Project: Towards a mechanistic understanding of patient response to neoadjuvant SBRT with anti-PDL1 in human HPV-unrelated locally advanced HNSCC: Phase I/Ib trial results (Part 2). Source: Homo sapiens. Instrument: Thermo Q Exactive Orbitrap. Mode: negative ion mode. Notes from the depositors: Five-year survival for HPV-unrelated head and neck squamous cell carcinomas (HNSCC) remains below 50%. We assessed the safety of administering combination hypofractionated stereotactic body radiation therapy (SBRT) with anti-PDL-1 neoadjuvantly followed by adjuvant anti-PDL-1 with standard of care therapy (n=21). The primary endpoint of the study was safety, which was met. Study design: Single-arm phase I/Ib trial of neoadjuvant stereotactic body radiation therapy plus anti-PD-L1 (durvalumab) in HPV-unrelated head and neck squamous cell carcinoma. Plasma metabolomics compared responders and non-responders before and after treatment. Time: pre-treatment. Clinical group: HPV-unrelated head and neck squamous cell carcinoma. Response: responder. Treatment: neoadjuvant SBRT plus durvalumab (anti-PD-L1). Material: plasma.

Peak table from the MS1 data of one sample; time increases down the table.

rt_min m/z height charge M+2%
4.86 306.960 4.1e3 - -
4.87 243.909 5.0e3 - -
4.87 118.950 4.7e3 - -
4.88 161.082 4.0e3 - -
4.89 119.946 4.0e3 - -
4.90 193.023 6.3e3 - -
4.90 170.081 5.9e3 - -
4.90 68.994 5.9e3 - -
4.90 206.871 5.6e3 - -
4.90 130.086 5.0e3 - -
4.90 141.984 4.5e3 - -
4.90 92.013 4.0e3 - -
4.91 131.035 1.6e4 - -
4.91 174.066 6.5e3 - -
4.91 173.056 5.6e3 - -
4.91 174.860 5.4e3 - -
4.91 172.105 5.3e3 - -
4.91 122.966 4.2e3 - -
4.92 146.922 5.7e3 - -
4.92 100.924 4.9e3 - -
4.93 131.045 1.2e4 - -
4.93 344.998 6.5e3 - -
4.93 290.775 5.2e3 - -
4.93 158.081 5.1e3 - -
4.93 145.061 4.8e3 - -
4.93 202.903 4.8e3 - -
4.93 109.022 4.4e3 - -
4.93 196.072 4.3e3 - -
4.93 85.011 4.2e3 - -
4.94 141.019 4.3e3 - -
4.95 93.019 5.3e3 - -
